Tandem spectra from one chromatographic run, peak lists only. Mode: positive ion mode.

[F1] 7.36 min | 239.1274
|m/z|Intensity|
|---|---|
|83.0855|725|
|105.0334|351|
|107.0854|596|
|109.1011|640|
|111.0803|569|
|133.1010|355|
|151.1116|349|
|161.0960|446|
|163.0752|396|
|179.1064|999|
|181.0857|426|
|197.1168|472|
|207.1012|327|
|239.1268|793|

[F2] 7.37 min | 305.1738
|m/z|Intensity|
|---|---|
|109.0648|145|
|159.1167|132|
|173.0959|999|
|201.1271|204|
|203.1060|137|
|227.1426|157|
|229.1218|158|
|241.1583|122|
|245.1530|388|
|247.1326|152|
|259.1685|271|
|269.1530|150|
|287.1631|570|
|305.1736|959|

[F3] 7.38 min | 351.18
|m/z|Intensity|
|---|---|
|93.0698|427|
|107.0854|615|
|119.0853|532|
|145.1011|434|
|159.1167|424|
|175.1114|407|
|245.1531|437|
|269.1533|431|
|273.1478|497|
|287.1636|754|
|315.1576|556|
|333.1686|938|
|333.2049|429|
|351.1772|999|

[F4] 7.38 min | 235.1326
|m/z|Intensity|
|---|---|
|105.0698|193|
|119.0855|261|
|133.1011|269|
|147.1166|269|
|161.0956|193|
|165.0908|279|
|171.1164|210|
|175.0750|229|
|175.1115|707|
|179.0701|322|
|189.1268|407|
|193.1220|284|
|217.1220|480|
|235.1320|999|

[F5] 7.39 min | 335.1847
|m/z|Intensity|
|---|---|
|107.0854|251|
|109.0647|285|
|121.1010|242|
|133.1010|258|
|145.1008|253|
|243.1375|242|
|271.1691|336|
|275.1639|240|
|289.1791|247|
|299.1635|419|
|317.1368|267|
|317.1741|623|
|317.2351|277|
|335.1837|999|

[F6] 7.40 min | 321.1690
|m/z|Intensity|
|---|---|
|107.0854|245|
|109.0645|190|
|119.0853|186|
|145.1008|190|
|187.1113|197|
|215.1427|186|
|243.1374|274|
|257.1532|357|
|261.1479|258|
|275.1635|332|
|285.1477|302|
|303.1582|599|
|303.1942|213|
|321.1681|999|

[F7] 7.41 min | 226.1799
|m/z|Intensity|
|---|---|
|83.0856|25|
|84.9597|36|
|107.0854|22|
|108.0884|26|
|110.0961|45|
|138.0910|39|
|143.9966|29|
|150.0995|31|
|162.0070|38|
|180.1743|141|
|198.1846|22|
|208.1417|38|
|208.1693|471|
|226.1799|999|

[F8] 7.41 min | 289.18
|m/z|Intensity|
|---|---|
|83.0492|116|
|135.0802|193|
|145.1010|87|
|149.0959|999|
|159.1168|85|
|171.1163|95|
|173.0959|111|
|187.1112|100|
|189.1273|89|
|213.1270|144|
|229.1583|144|
|231.1375|237|
|271.1688|265|
|289.1792|469|

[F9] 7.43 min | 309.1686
|m/z|Intensity|
|---|---|
|95.0854|336|
|107.0853|328|
|109.0646|417|
|119.0855|345|
|149.0959|342|
|174.0842|356|
|189.1268|306|
|207.1008|319|
|231.1371|384|
|245.1530|374|
|273.1481|336|
|291.1590|577|
|291.1953|367|
|309.1678|999|

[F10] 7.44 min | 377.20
|m/z|Intensity|
|---|---|
|93.0697|483|
|95.0490|504|
|95.0853|469|
|107.0856|585|
|119.0853|577|
|121.1012|433|
|123.0803|517|
|133.1009|450|
|145.1012|552|
|157.1014|454|
|261.2210|527|
|313.1790|661|
|341.1743|820|
|359.1848|999|

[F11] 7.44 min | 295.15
|m/z|Intensity|
|---|---|
|107.0853|542|
|111.0438|715|
|119.0854|472|
|155.1063|670|
|175.1118|498|
|193.0857|540|
|214.1587|999|
|217.1227|542|
|229.1823|756|
|231.1783|498|
|235.1323|497|
|249.1475|549|
|251.1149|517|
|277.1431|736|

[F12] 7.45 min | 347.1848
|m/z|Intensity|
|---|---|
|81.0699|122|
|93.0697|99|
|107.0853|111|
|109.0648|107|
|119.0852|124|
|157.1009|129|
|159.1168|99|
|194.0446|122|
|269.1532|126|
|283.1685|207|
|301.1787|213|
|311.1637|200|
|329.1740|365|
|347.1838|999|

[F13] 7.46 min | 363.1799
|m/z|Intensity|
|---|---|
|107.0853|188|
|119.0853|240|
|123.0802|211|
|133.1007|208|
|145.1012|187|
|157.1010|215|
|171.1168|212|
|271.1687|226|
|285.1483|193|
|299.1633|394|
|317.1743|325|
|327.1587|289|
|345.1689|568|
|363.1789|999|

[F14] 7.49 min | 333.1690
|m/z|Intensity|
|---|---|
|93.0698|190|
|107.0854|224|
|119.0854|194|
|133.1010|228|
|145.1010|208|
|157.1009|208|
|171.1164|218|
|213.1272|190|
|255.1381|198|
|269.1531|340|
|287.1636|371|
|315.1585|534|
|315.1949|258|
|333.1679|999|

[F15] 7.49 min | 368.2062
|m/z|Intensity|
|---|---|
|93.0699|175|
|105.0698|179|
|107.0855|205|
|145.1009|184|
|259.1688|225|
|273.1477|194|
|287.1634|540|
|291.1583|171|
|305.1737|423|
|315.1581|378|
|319.1529|279|
|333.1687|999|
|333.2058|205|
|351.1797|945|

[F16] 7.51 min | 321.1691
|m/z|Intensity|
|---|---|
|107.0853|213|
|109.0648|238|
|121.1012|195|
|161.0961|218|
|175.1114|196|
|215.1425|195|
|243.1381|210|
|257.1531|370|
|261.1480|262|
|275.1637|280|
|285.1481|318|
|303.1583|593|
|303.1938|211|
|321.1683|999|

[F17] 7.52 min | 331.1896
|m/z|Intensity|
|---|---|
|105.0700|118|
|107.0854|162|
|119.0857|143|
|145.1013|135|
|157.1012|136|
|173.0956|122|
|225.1273|117|
|253.0964|110|
|271.1688|131|
|285.1844|197|
|295.1664|115|
|313.1431|158|
|313.1789|417|
|331.1890|999|

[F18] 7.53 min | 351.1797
|m/z|Intensity|
|---|---|
|93.0698|378|
|95.0854|392|
|107.0854|414|
|109.1010|419|
|119.0856|397|
|121.1010|377|
|145.1011|391|
|159.1166|382|
|245.1539|381|
|287.1635|598|
|305.1737|452|
|315.1582|440|
|333.1684|870|
|351.1781|999|

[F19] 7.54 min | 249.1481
|m/z|Intensity|
|---|---|
|95.0490|999|
|107.0853|125|
|109.1010|156|
|111.0803|109|
|119.0854|140|
|145.1010|103|
|147.0802|122|
|161.1322|98|
|165.0908|111|
|189.1271|184|
|203.1429|141|
|207.1377|175|
|231.1374|244|
|249.1487|532|

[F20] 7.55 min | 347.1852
|m/z|Intensity|
|---|---|
|107.0854|152|
|119.0853|149|
|135.0799|130|
|145.1011|122|
|157.1010|145|
|171.1162|123|
|213.1265|124|
|269.1534|161|
|283.1686|270|
|287.1636|164|
|301.1788|256|
|311.1629|209|
|329.1737|474|
|347.1841|999|

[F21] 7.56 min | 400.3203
|m/z|Intensity|
|---|---|
|81.0698|78|
|93.0698|75|
|95.0490|126|
|95.0854|88|
|105.0696|85|
|107.0853|71|
|116.0706|83|
|122.0962|75|
|145.1009|80|
|302.2466|216|
|347.1873|101|
|365.1975|95|
|382.3099|172|
|400.3237|999|

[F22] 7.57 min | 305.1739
|m/z|Intensity|
|---|---|
|109.0646|147|
|159.1167|215|
|177.1272|319|
|181.0859|224|
|205.1223|149|
|227.1426|144|
|241.1580|145|
|245.1532|228|
|247.1326|148|
|259.1686|270|
|269.1532|154|
|287.1633|477|
|296.1923|215|
|305.1732|999|

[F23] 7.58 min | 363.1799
|m/z|Intensity|
|---|---|
|93.0698|222|
|95.0854|313|
|107.0854|278|
|119.0853|300|
|121.1010|212|
|133.1012|234|
|145.1010|231|
|157.1013|216|
|165.0905|206|
|299.1631|309|
|317.1742|291|
|327.1582|314|
|345.1691|538|
|363.1781|999|

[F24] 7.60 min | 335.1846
|m/z|Intensity|
|---|---|
|107.0854|259|
|109.0645|213|
|119.0852|220|
|121.1011|238|
|145.1009|227|
|149.0962|225|
|187.1114|217|
|257.1531|215|
|271.1686|360|
|289.1791|297|
|299.1635|293|
|317.1740|646|
|317.2109|231|
|335.1837|999|

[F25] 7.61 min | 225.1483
|m/z|Intensity|
|---|---|
|107.0854|748|
|109.1011|260|
|119.0854|242|
|121.1010|517|
|123.0802|283|
|125.0960|231|
|147.1167|284|
|149.0959|713|
|151.0751|365|
|165.0910|278|
|165.1272|290|
|189.1272|452|
|207.1378|999|
|225.1474|395|

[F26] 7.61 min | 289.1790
|m/z|Intensity|
|---|---|
|109.0646|189|
|145.1010|197|
|151.0751|212|
|157.1012|186|
|159.1163|224|
|171.1168|201|
|187.1111|240|
|213.1270|574|
|229.1580|298|
|231.1377|520|
|243.1743|201|
|271.1331|270|
|271.1689|559|
|289.1793|999|

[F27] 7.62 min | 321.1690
|m/z|Intensity|
|---|---|
|107.0852|252|
|109.0646|212|
|119.0853|252|
|145.1010|221|
|157.1010|210|
|215.1424|237|
|243.1377|303|
|257.1533|332|
|261.1480|255|
|275.1637|370|
|285.1480|288|
|303.1584|615|
|303.1945|263|
|321.1681|999|

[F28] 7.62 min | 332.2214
|m/z|Intensity|
|---|---|
|81.0699|213|
|91.0541|175|
|93.0697|199|
|96.0806|195|
|105.0698|215|
|119.0854|203|
|131.0853|184|
|143.0854|176|
|145.1009|179|
|157.1010|203|
|202.1256|202|
|246.1486|238|
|296.2002|999|
|314.2111|157|

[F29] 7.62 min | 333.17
|m/z|Intensity|
|---|---|
|93.0696|200|
|105.0697|204|
|107.0855|246|
|119.0854|223|
|133.1010|194|
|145.1010|236|
|157.1010|202|
|213.1270|207|
|269.1532|290|
|287.1636|375|
|297.2089|313|
|315.1581|439|
|315.1950|371|
|333.1678|999|

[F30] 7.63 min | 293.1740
|m/z|Intensity|
|---|---|
|107.0854|401|
|109.0647|350|
|119.0854|398|
|145.1007|330|
|159.1168|411|
|166.1185|466|
|173.0964|329|
|173.1322|348|
|187.1116|340|
|215.1071|331|
|215.1427|313|
|233.1162|341|
|275.1635|693|
|293.1737|999|

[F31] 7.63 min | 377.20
|m/z|Intensity|
|---|---|
|81.0699|491|
|93.0699|513|
|95.0854|440|
|107.0854|439|
|109.1011|404|
|119.0853|498|
|133.1011|404|
|145.1006|512|
|157.1010|415|
|173.0961|465|
|313.1786|623|
|331.1898|407|
|341.1742|461|
|359.1852|999|

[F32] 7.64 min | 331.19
|m/z|Intensity|
|---|---|
|93.0698|59|
|95.0854|131|
|105.0700|59|
|119.0854|74|
|145.1008|58|
|157.1012|100|
|171.1165|67|
|177.0895|80|
|271.1689|59|
|285.1483|55|
|285.1842|88|
|295.1685|60|
|313.1791|170|
|331.1884|999|

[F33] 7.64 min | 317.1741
|m/z|Intensity|
|---|---|
|119.0851|63|
|145.1012|95|
|157.1006|71|
|187.1116|61|
|197.1322|78|
|215.1425|62|
|245.1167|169|
|257.1538|80|
|260.1400|105|
|271.1688|109|
|281.1534|61|
|299.1635|165|
|299.1997|67|
|317.1740|999|

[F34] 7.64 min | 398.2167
|m/z|Intensity|
|---|---|
|95.0854|328|
|107.0853|347|
|181.0859|362|
|285.1482|321|
|299.1641|363|
|303.1583|511|
|317.1740|535|
|321.1689|472|
|335.1845|543|
|345.1690|554|
|349.1640|417|
|363.1797|999|
|366.2419|342|
|381.1913|803|

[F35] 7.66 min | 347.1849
|m/z|Intensity|
|---|---|
|93.0697|120|
|107.0855|155|
|119.0856|121|
|121.1008|126|
|135.0802|125|
|145.1011|137|
|157.1011|147|
|269.1529|155|
|283.1685|206|
|301.1786|247|
|311.1634|168|
|329.1375|117|
|329.1739|433|
|347.1833|999|

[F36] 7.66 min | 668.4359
|m/z|Intensity|
|---|---|
|85.0647|54|
|88.0394|314|
|95.0494|121|
|105.0695|65|
|107.0854|168|
|119.0855|73|
|121.0646|54|
|121.1012|158|
|133.1013|162|
|159.1167|51|
|167.1075|58|
|298.2020|64|
|650.4226|162|
|668.4422|999|

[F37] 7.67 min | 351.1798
|m/z|Intensity|
|---|---|
|93.0697|326|
|95.0855|365|
|107.0854|479|
|121.1010|345|
|135.0802|352|
|145.1009|347|
|269.1532|353|
|273.1475|374|
|287.1635|537|
|305.1739|426|
|315.1577|477|
|315.1943|350|
|333.1682|717|
|351.1779|999|

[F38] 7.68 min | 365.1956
|m/z|Intensity|
|---|---|
|107.0855|355|
|121.1009|321|
|123.0805|313|
|145.1007|345|
|159.1172|347|
|173.1321|325|
|217.1226|325|
|283.1677|436|
|287.1639|371|
|301.1789|570|
|329.1742|566|
|347.1848|665|
|348.1878|341|
|365.1946|999|

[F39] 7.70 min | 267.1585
|m/z|Intensity|
|---|---|
|95.0854|190|
|97.0647|320|
|123.0803|214|
|165.0908|210|
|175.1114|193|
|189.1270|250|
|193.1221|287|
|207.1377|985|
|217.1221|410|
|221.1534|194|
|231.1378|192|
|235.1326|853|
|249.1477|338|
|267.1582|999|

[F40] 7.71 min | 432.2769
|m/z|Intensity|
|---|---|
|81.0700|264|
|83.0492|240|
|93.0699|103|
|95.0854|286|
|109.1011|218|
|121.1011|194|
|123.1167|127|
|126.0218|999|
|163.1118|118|
|208.0634|269|
|247.2423|109|
|341.1604|110|
|414.2681|188|
|432.2713|596|

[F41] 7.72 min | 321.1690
|m/z|Intensity|
|---|---|
|107.0854|213|
|119.0854|170|
|157.1010|186|
|159.1167|190|
|173.1324|172|
|215.1425|184|
|243.1377|227|
|257.1536|260|
|261.1479|236|
|275.1639|292|
|285.1479|276|
|303.1582|597|
|303.1942|193|
|321.1678|999|

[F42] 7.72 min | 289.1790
|m/z|Intensity|
|---|---|
|95.0854|209|
|107.0852|188|
|119.0852|207|
|145.1008|261|
|159.1169|194|
|171.1164|227|
|173.0961|190|
|187.1117|247|
|213.1272|281|
|229.1576|277|
|231.1380|210|
|243.1742|194|
|271.1692|644|
|289.1793|999|

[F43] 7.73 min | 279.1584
|m/z|Intensity|
|---|---|
|95.0854|162|
|119.0854|185|
|145.1010|177|
|149.0231|223|
|163.1116|219|
|173.0959|166|
|173.1326|169|
|177.0908|172|
|201.1272|179|
|215.1429|178|
|219.1376|205|
|233.1534|358|
|261.1481|999|
|279.1582|689|

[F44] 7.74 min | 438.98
|m/z|Intensity|
|---|---|
|96.9605|37|
|98.9575|54|
|101.0152|32|
|109.0105|71|
|110.0184|52|
|113.0595|231|
|144.9871|999|
|146.9844|470|
|148.9731|88|
|180.9638|60|
|182.9607|100|
|186.9975|44|
|327.0028|44|

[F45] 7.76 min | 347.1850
|m/z|Intensity|
|---|---|
|107.0854|164|
|119.0856|148|
|135.0802|158|
|145.1008|141|
|171.1168|150|
|185.1318|138|
|193.0853|230|
|269.1534|147|
|283.1693|211|
|287.1635|147|
|301.1793|227|
|311.1633|199|
|329.1742|401|
|347.1840|999|

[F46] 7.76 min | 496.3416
|m/z|Intensity|
|---|---|
|93.0700|41|
|109.0648|43|
|154.1230|45|
|180.1372|66|
|182.1537|718|
|195.1615|174|
|208.1695|94|
|222.1848|164|
|236.1998|56|
|262.2167|61|
|354.2793|93|
|368.2941|70|
|369.3022|108|
|496.3422|999|

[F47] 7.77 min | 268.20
|m/z|Intensity|
|---|---|
|86.0348|999|
|142.0973|314|
|186.1598|33|
|212.1389|139|
|245.1770|42|
|259.1743|59|
|268.2026|70|

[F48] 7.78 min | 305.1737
|m/z|Intensity|
|---|---|
|95.0854|140|
|107.0854|168|
|109.0648|163|
|151.0749|173|
|157.1010|161|
|159.1167|171|
|161.0966|140|
|227.1431|221|
|245.1535|260|
|259.1687|249|
|269.1531|188|
|287.1636|519|
|296.1925|240|
|305.1736|999|

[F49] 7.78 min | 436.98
|m/z|Intensity|
|---|---|
|96.9606|57|
|101.0149|30|
|109.0106|59|
|110.0184|34|
|113.0595|160|
|144.9871|999|
|146.9760|101|
|180.9636|130|
|186.9976|40|
|325.0058|49|

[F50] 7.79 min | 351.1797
|m/z|Intensity|
|---|---|
|95.0854|288|
|107.0855|377|
|119.0853|350|
|121.1009|294|
|145.1010|371|
|157.1011|323|
|159.1164|311|
|171.1165|310|
|277.1401|596|
|287.1640|411|
|315.1582|326|
|333.1696|634|
|333.2057|283|
|351.1790|999|

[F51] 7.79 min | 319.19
|m/z|Intensity|
|---|---|
|107.0855|414|
|145.1010|394|
|157.1011|453|
|171.1165|478|
|185.1325|435|
|213.1272|419|
|245.1527|358|
|255.1372|348|
|273.1476|827|
|273.1838|377|
|283.1684|499|
|301.1423|779|
|301.1786|836|
|319.1892|999|

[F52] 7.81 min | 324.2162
|m/z|Intensity|
|---|---|
|95.0490|59|
|109.0646|546|
|109.1010|925|
|121.1010|58|
|133.1011|70|
|137.0957|68|
|138.1274|85|
|151.0751|999|
|203.1432|65|
|231.1374|64|
|271.1682|63|
|289.1784|243|
|307.1521|77|
|307.1886|152|

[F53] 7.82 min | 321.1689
|m/z|Intensity|
|---|---|
|95.0853|184|
|107.0853|240|
|119.0851|217|
|145.1008|225|
|173.0955|204|
|215.1430|193|
|243.1371|215|
|257.1530|350|
|261.1477|252|
|275.1633|334|
|285.1474|228|
|303.1576|484|
|304.1615|254|
|321.1677|999|

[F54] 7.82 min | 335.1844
|m/z|Intensity|
|---|---|
|83.0491|240|
|95.0853|248|
|107.0853|265|
|109.0645|263|
|119.0855|262|
|159.1167|255|
|261.1682|433|
|271.1689|366|
|289.1788|332|
|299.1631|341|
|317.1372|494|
|317.1739|651|
|317.2337|501|
|335.1835|999|

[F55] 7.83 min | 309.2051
|m/z|Intensity|
|---|---|
|95.0854|135|
|97.0647|211|
|111.0803|44|
|113.0959|451|
|137.0958|34|
|155.1064|999|
|291.1643|52|

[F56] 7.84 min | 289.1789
|m/z|Intensity|
|---|---|
|95.0491|220|
|107.0854|174|
|109.0647|535|
|109.1011|274|
|119.0854|202|
|145.1008|232|
|151.0751|999|
|171.1166|183|
|187.1117|217|
|229.1584|222|
|231.1373|221|
|271.1328|180|
|271.1691|499|
|289.1793|907|

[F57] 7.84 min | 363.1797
|m/z|Intensity|
|---|---|
|83.0491|418|
|107.0853|226|
|109.1012|212|
|119.0855|227|
|133.1009|260|
|159.1165|238|
|161.0958|220|
|285.1483|268|
|299.1633|291|
|317.1743|288|
|327.1580|255|
|345.1689|524|
|345.2058|230|
|363.1777|999|

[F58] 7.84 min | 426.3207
|m/z|Intensity|
|---|---|
|81.0699|55|
|88.0392|61|
|95.0854|74|
|101.0596|45|
|107.0853|77|
|109.1011|70|
|121.1010|58|
|137.0958|123|
|170.1174|65|
|330.2778|40|
|348.2894|96|
|366.3000|90|
|408.3106|102|
|426.3212|999|

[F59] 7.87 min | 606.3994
|m/z|Intensity|
|---|---|
|122.0962|95|
|140.1068|876|
|145.0492|47|
|546.3768|77|
|588.3900|138|
|606.4000|999|

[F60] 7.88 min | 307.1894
|m/z|Intensity|
|---|---|
|95.0854|280|
|107.0853|200|
|109.0646|294|
|145.1009|195|
|151.0754|175|
|159.1167|182|
|187.1115|185|
|229.1222|183|
|231.1371|237|
|249.1480|195|
|271.1688|249|
|289.1426|228|
|289.1791|509|
|307.1891|999|
